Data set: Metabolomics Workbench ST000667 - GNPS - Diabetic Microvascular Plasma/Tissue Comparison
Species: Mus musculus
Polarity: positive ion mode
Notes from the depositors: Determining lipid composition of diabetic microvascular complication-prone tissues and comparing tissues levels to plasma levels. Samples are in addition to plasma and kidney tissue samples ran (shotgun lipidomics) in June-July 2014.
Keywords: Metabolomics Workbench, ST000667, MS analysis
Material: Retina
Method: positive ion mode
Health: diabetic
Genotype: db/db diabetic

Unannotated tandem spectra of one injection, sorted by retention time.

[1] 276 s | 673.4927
613.1442 153
507.2465 140
338.3509 38
336.1169 303
335.1343 227
314.9867 37
184.0914 131
184.0731 999
124.9969 46

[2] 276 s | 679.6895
679.6801 691
517.4692 745
342.3565 146
342.1015 325
341.3516 654
341.0977 393
340.3500 999
339.3444 635
338.3450 487
305.3185 121

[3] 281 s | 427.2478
427.2501 999
329.1304 94
306.9585 87
262.9837 40
247.0644 37
233.0002 38
194.9963 87
180.9819 116
179.0010 144
164.9803 51

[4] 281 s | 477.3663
477.3695 999
417.1545 85
417.0599 18
361.1028 152
326.9756 32
310.9362 63
270.9135 58
195.0316 165
128.9548 151
59.0627 680

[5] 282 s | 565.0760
390.9191 13
371.0545 999
353.0493 17
353.0414 16
329.0065 135
310.9988 42
268.9600 32
195.0364 277
159.0187 16
116.9681 40

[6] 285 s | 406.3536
406.3555 999
369.8111 17
297.0855 22
281.0526 21
225.0420 14
223.0622 37
207.0331 16
123.1171 110
81.0715 20
69.0465 16

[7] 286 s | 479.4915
479.4897 999
462.4725 60
462.4227 38
406.4084 38
376.3470 112
340.3562 66
282.0543 35
123.1178 50
84.0830 52
59.0632 87

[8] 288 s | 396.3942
396.3954 180
379.3749 38
379.3529 19
379.2242 113
378.2926 38
249.0921 15
149.0247 302
73.0652 17
59.0903 30
59.0623 999

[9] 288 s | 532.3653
471.9220 21
459.4037 41
458.4106 62
195.0363 999
152.9885 36
134.9811 45
116.9668 188

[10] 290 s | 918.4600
918.4601 999
901.4283 71
901.3966 14
831.4277 231
733.4710 15
717.4614 11
695.5063 18
590.2171 9
521.1890 36
503.1866 540

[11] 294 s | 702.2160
702.2123 999
667.1734 185
445.1201 280
429.0868 448
371.0995 528
355.0683 643
341.0211 295
297.0864 169
281.0492 146
223.0648 130

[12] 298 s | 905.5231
905.5113 999
818.4818 44
720.5056 102
711.4993 154
698.5242 46
517.4718 338
389.0641 27
371.0554 16
207.9981 42
195.0370 21

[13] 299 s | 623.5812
623.5823 999
606.4686 18
565.3541 28
547.5219 175
429.1129 24
371.0570 138
286.2480 188
210.1822 22
195.0366 42
59.0629 117

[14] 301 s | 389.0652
389.0667 74
371.0537 178
329.0053 14
195.0364 999
152.9871 23
134.9786 47
116.9682 293

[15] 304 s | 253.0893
253.0885 115
195.0360 999
152.9893 32
134.9781 62
116.9681 658
114.9516 24
88.9368 16
59.0630 369

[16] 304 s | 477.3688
477.3692 999
388.3111 112
195.0324 158
59.0840 54
59.0628 963

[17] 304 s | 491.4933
491.4941 999
474.4607 159
435.2382 111
418.4091 14
418.3958 41
418.3858 48
352.3558 37
123.1176 59
59.0635 231
58.0692 15

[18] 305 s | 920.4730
920.4684 999
833.4399 368
625.5267 49
577.5189 39
532.4914 115
531.4722 40
523.2169 59
505.2014 705
503.5839 53
503.1815 59

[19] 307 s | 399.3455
399.3417 981
382.3607 127
381.3334 153
381.3144 165
338.9627 468
299.1645 999
199.0718 567
180.9781 140
59.0619 342
55.0592 129

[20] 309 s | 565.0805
371.0536 999
353.0503 67
329.0075 223
310.9965 93
268.9512 63
237.0850 16
195.0358 268
134.9759 12
116.9672 53

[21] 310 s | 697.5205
697.5198 999
638.4867 27
638.4537 185
531.4755 25
514.4755 37
514.4553 172
503.4549 424
503.4270 49
364.3094 41
184.0735 37

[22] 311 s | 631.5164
631.5242 544
614.4872 294
530.4327 81
512.4269 106
376.2600 999
358.2510 289
302.1861 34
292.2017 39
253.0888 152
195.0340 52

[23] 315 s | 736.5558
736.5586 148
678.5042 999
551.4874 21
184.0734 179

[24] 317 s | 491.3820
342.9952 196
326.8638 192
59.0624 999

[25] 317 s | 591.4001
591.3928 100
533.3527 999
519.4922 281
446.4334 76
446.3991 528
428.3912 128
427.0107 85
418.4131 210
400.4009 103
59.0624 161

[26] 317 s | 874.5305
874.5314 999
815.4697 160
815.4245 30
691.4656 181
520.4797 30
519.4908 199
446.3958 65
146.9890 6

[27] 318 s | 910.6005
852.5494 150
725.5393 999
724.5352 164
723.5308 75
520.4861 11
387.2793 14
386.2721 19
385.2758 14
184.0703 12

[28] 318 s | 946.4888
946.4916 999
859.4567 215
725.5415 27
723.5466 69
603.5523 16
531.2177 716
503.1890 22

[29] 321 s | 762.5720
762.5737 197
704.5200 999
577.5102 25
184.0731 159

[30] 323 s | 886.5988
828.5517 283
701.5371 999
700.5364 155
699.5322 98
599.5009 55
184.0716 30

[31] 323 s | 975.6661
975.6658 999
917.6205 110
917.5500 159
781.5388 47
723.5428 17
723.5182 25
649.3018 24
635.9910 32
184.0710 25
59.0633 25

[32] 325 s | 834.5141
834.5159 999
693.4832 478
649.5162 865
339.2889 11

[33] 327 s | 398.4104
398.4059 310
381.3769 59
340.3600 284
59.0630 999

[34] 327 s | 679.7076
679.7033 205
554.1920 24
532.4891 12
517.4746 29
517.4568 52
340.3537 999
184.0735 62

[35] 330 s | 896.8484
880.5796 179
880.5415 152
879.5645 779
879.5277 183
878.6031 85
878.5729 363
723.5353 69
697.5336 152
531.4849 999
184.0742 110

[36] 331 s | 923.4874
923.4952 999
902.5921 22
729.5208 94
724.5265 44
625.5076 146
531.4985 38
531.4675 28
508.2195 49
343.1958 28
339.2901 48

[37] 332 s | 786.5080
786.5070 999
645.4817 999
601.5162 226
385.2744 30
354.2872 14

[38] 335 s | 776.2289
776.2284 999
741.1976 121
519.1360 90
503.1124 119
445.1201 188
429.1010 93
429.0826 152
371.1003 324
355.0725 425
341.0168 140

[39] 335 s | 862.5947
862.6053 190
804.5526 999
677.5380 65
676.5382 19
602.5269 16
184.0729 109

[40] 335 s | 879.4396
876.7428 44
185.0768 137
184.0742 999
125.0005 37

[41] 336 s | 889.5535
889.5626 71
882.5857 63
881.5756 113
880.5757 106
879.5731 139
878.5673 999
841.4800 175
717.4840 156
550.3356 19
184.0736 154

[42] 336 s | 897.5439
897.5466 999
881.5837 154
880.5784 260
879.5704 197
878.5680 120
733.4232 79
724.5302 55
695.4862 56
550.3267 192
184.0730 50

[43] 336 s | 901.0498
901.0468 46
842.4790 45
841.4781 665
718.4861 67
717.4858 999
695.5055 72
513.2457 25
146.9828 20

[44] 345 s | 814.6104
797.4653 10
756.5490 999
755.4760 24
673.5042 59
631.4637 27
629.5367 35
625.5161 22
184.0724 119

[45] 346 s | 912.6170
854.5684 999
727.5594 563
726.5480 81
725.5441 53
718.5912 15
718.5518 14
718.5305 34
717.4757 30
184.0746 99

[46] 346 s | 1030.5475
1030.5493 572
972.4524 16
972.3735 45
854.5844 22
836.5200 999
695.4987 831
195.0355 26

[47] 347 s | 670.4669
670.4674 330
653.5116 13
653.4379 999
653.3708 13
635.4241 25
547.3683 28
533.3834 101
413.3257 54
267.2626 11
105.0704 128

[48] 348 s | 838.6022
780.5516 602
697.5076 999
696.5046 155
695.4982 76
386.2779 10
184.0728 83

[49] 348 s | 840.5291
840.5285 554
782.5555 999
781.5532 200
781.5217 36
699.5125 584
698.5103 201
697.5080 368
696.5133 69
185.0762 36
184.0747 176

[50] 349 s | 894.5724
894.5729 877
836.6062 15
836.5204 876
695.5047 999
385.2755 10

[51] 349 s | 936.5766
936.5693 937
878.5695 400
876.5007 18
874.4719 20
752.0112 11
751.5642 999
741.5441 17
547.5104 14
184.0726 26

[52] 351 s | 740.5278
723.5113 33
599.4915 553
598.4907 107
597.4876 67
551.5007 500
546.5048 999
545.5017 188
473.4145 27
312.2613 29
311.2588 22

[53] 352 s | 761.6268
761.6252 118
703.5723 999
685.5627 14
184.0737 281

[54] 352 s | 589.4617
589.4594 999
395.0800 77
201.0434 24
59.0629 145

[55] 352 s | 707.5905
705.2674 44
185.0764 259
184.0735 999
124.9999 34
86.0978 17

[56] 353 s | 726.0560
667.4835 53
666.4820 999
543.5011 25
542.4890 737
531.4880 20
520.5110 21
502.4924 18
450.2901 14
146.9828 27

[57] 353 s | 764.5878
764.5878 147
706.5355 999
623.4943 13
579.5231 20
184.0736 178

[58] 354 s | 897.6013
897.6001 238
839.5369 66
703.5720 999
698.5238 51
184.0735 184

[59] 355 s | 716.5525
716.5574 999
709.5364 33
708.5412 188
707.5446 267
706.5356 270
704.5849 50
703.5728 53
575.4947 125
542.5007 34
184.0735 412

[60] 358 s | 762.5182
762.5168 649
621.4836 340
577.5167 999

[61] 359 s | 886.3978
886.3948 77
871.5304 63
871.3008 89
871.0456 44
869.3684 999
791.3232 105
751.2919 159
673.2463 69
633.2154 82
395.2372 61

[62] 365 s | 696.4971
696.4939 999
679.4327 18
555.4736 118
484.2871 45
474.4211 22
361.2733 346
336.2260 243
251.2322 22
203.1838 31
129.0610 19

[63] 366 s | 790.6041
790.6005 143
732.5520 999
649.5108 36
605.5416 39
604.5375 11
404.3878 13
369.3522 49
184.0734 150

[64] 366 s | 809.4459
806.9733 39
806.5651 105
187.0821 23
186.0774 181
185.0768 312
184.0735 999
124.9995 38

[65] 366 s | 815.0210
806.5693 999
674.5274 18
673.5189 893
629.5397 115
628.5391 18
627.5349 24
184.0736 122

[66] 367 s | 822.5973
822.6037 999
807.5825 16
806.5645 31
764.5598 466
764.5059 30
681.5275 19
673.5284 14
637.5151 18
628.5685 37
184.0729 223

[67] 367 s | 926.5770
926.5815 283
844.5228 12
828.5422 15
779.4581 12
732.5489 999
730.1654 14
184.0734 109

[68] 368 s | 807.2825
804.9771 19
803.9789 23
496.3394 11
185.0768 48
184.0741 999
125.0006 50
86.0983 25

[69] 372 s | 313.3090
285.2781 693
257.2570 78
214.1732 36
205.0837 70
149.0241 760
103.0739 25
91.0554 999
89.0595 23
65.0399 39
55.0566 18

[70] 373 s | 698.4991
698.5046 524
681.4705 999
557.5056 105
547.3937 64
413.3219 59
388.2651 39
337.2702 17
311.2610 33
133.0654 23
119.0867 174

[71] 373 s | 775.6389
775.6412 103
758.5666 48
744.5474 12
717.5848 999
680.4887 11
634.5215 18
556.5107 18
184.0724 270

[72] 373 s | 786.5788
786.5737 999
784.0746 11
743.4574 86
645.4818 146
623.5007 36
187.0809 14
186.0765 41
185.0766 46
184.0730 105
164.0092 13

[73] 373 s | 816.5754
783.5677 48
782.5652 70
758.5660 999
627.5307 54
184.0735 162

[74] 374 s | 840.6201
840.6168 135
782.5660 999
699.5319 13
655.5527 29
184.0735 119

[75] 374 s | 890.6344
890.6334 163
832.5814 999
184.0734 100

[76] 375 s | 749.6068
749.6094 999
740.5676 13
722.5504 25
721.5381 12
720.5414 12
691.5450 313
690.5323 48
608.5093 52
185.0770 19
184.0733 360

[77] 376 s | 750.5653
742.5277 38
733.5375 122
721.4926 22
720.5695 89
692.5607 199
691.5566 44
577.5184 999
265.2444 36
185.0746 33
184.0731 228

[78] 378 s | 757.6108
757.6184 745
733.5408 558
732.5390 857
624.5177 322
616.5699 576
603.5337 190
563.5329 917
562.5175 367
561.5255 458
184.0731 999

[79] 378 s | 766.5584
625.5070 999
624.5051 225
623.5013 124

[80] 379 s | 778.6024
743.6422 11
720.5499 999
637.5151 64
623.5002 662
605.5218 22
593.5359 17
184.0735 447

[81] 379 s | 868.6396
868.6418 163
810.5891 999
809.5851 142
186.0771 10
185.0770 26
184.0740 100

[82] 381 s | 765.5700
624.5060 999
623.5027 104
580.5386 146
579.5347 15

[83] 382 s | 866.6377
866.6337 179
808.5843 999
725.5471 14
184.0732 117

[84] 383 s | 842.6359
842.6332 177
784.5836 999
783.4949 15
701.5409 69
659.4986 11
184.0733 119

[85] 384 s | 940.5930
940.5962 371
755.5952 87
746.5675 999
184.0721 132

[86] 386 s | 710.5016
710.5084 999
569.4991 65
569.4838 102
361.2785 268
350.2421 261
347.2592 143
269.2263 15
203.1828 26

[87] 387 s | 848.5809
790.5737 999
785.5898 12
651.5308 14
649.5151 212
577.4996 16
185.0750 13
184.0731 190

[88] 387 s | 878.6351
878.6336 156
820.5816 999
184.0731 110

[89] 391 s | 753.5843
753.5762 999
737.6027 8
734.5701 18
694.5114 237
625.4185 24
581.5435 32
570.5204 134
551.5079 24
478.3289 76
478.2985 9

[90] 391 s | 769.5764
769.5704 392
752.5487 71
628.5265 131
627.5237 27
626.5248 24
625.5181 17
580.5372 999
579.5334 143
184.0741 31

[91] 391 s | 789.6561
789.6492 103
746.4935 28
731.6069 999
730.4781 72
666.5090 17
648.4981 46
605.5385 13
604.5403 236
603.5258 28
184.0741 200

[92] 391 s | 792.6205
734.5678 999
651.5327 108
607.5552 39
184.0740 184

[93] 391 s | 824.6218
766.5715 999
734.5823 17
734.5576 39
651.5247 30
639.5609 12
625.5094 18
184.0735 198

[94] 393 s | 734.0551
732.2062 45
496.3389 20
478.3291 14
186.0776 18
185.0760 47
184.0734 999
124.9997 37
86.0974 20

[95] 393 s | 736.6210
734.2078 81
498.3461 18
497.3421 16
186.0775 250
185.0761 513
184.0732 999
124.9998 53
86.0982 23

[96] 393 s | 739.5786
739.5848 999
624.5119 29
556.5103 12
188.0820 21
187.0800 35
186.0781 92
185.0763 70
184.0742 103
124.9995 6

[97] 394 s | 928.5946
928.5982 214
734.5693 999
184.0731 110

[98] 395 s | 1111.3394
1111.3444 300
756.5552 461
754.5928 210
753.5783 404
736.5741 343
735.5671 557
734.5719 999
732.6033 270
731.6080 375
184.0711 153

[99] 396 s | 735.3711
185.0761 93
184.0740 999
125.0000 43
86.0982 22

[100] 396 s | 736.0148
733.2090 45
497.3449 15
185.0768 287
184.0738 999
125.0005 61
86.0979 28

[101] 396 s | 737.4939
735.2112 29
187.0811 29
186.0772 258
185.0760 337
184.0736 999
125.0002 38

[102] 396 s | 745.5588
736.5753 86
735.5704 59
734.5633 999
727.5873 77
697.4734 179
604.5229 243
573.4850 90
551.5010 62
185.0766 60
184.0731 613

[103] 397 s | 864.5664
864.5739 999
806.6112 29
782.5659 588
723.5228 45
723.4975 68
723.4706 35
679.5658 877
599.5080 66
385.2748 20
184.0771 18

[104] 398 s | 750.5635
609.5231 999
387.2787 78
386.2777 106
385.2727 54
366.2653 20
365.2656 40
364.2614 33
354.2807 16
281.2812 10

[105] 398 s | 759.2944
757.5490 287
756.5494 411
735.5670 253
734.5698 293
697.4805 57
600.4968 49
599.4884 45
573.4845 54
185.0773 105
184.0736 999

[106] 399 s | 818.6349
818.6349 147
760.5835 999
184.0737 146

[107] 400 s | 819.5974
761.5867 999
760.5816 122
185.0762 19
184.0732 150

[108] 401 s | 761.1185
758.1439 59
577.5198 14
504.3433 12
496.3387 25
185.0767 24
184.9638 21
184.0749 999
166.0641 14
125.0017 91
86.0995 43

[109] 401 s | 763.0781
760.1440 25
186.0788 119
185.0779 301
184.0748 999
125.0015 46
86.0989 21

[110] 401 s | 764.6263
762.1185 45
623.5043 177
579.5353 999
187.0830 102
186.0787 417
185.0784 417
184.0754 964

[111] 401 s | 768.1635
760.5728 204
627.5756 139
627.5275 835
626.5509 69
626.5218 999
625.5121 89
580.5264 156
578.5181 100
342.2980 51
184.0754 444

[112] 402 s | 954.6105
954.6144 221
834.5972 90
760.5846 999
651.5388 12
184.0754 123

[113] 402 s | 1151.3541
1151.3615 301
856.5519 37
834.6005 37
782.5750 243
782.5502 793
760.6130 175
760.5814 999
723.4875 51
599.5011 124
184.0774 206

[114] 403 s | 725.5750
707.5180 81
584.5113 558
485.2837 109
484.2816 61
365.2652 461
364.2613 593
362.2775 999
361.2740 821
266.2842 58
203.1796 52

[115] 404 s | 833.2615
809.5867 532
808.5900 215
808.5513 166
803.5847 55
786.6141 91
673.5027 185
651.5225 110
625.5098 113
603.5341 106
184.0742 999

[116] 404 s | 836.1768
834.6014 16
832.9099 57
525.3733 11
186.0773 11
185.0760 232
184.0731 999
124.9998 62
86.0978 27

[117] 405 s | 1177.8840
835.5978 223
834.5986 712
809.5975 46
808.5867 65
786.5989 56
786.5684 27
761.5901 474
760.5828 999
734.5745 51
184.0726 99

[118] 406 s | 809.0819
783.5612 330
782.5681 528
761.5876 241
760.6031 171
760.5762 336
749.5052 878
625.5190 999
603.5339 274
184.0729 246
146.9818 143
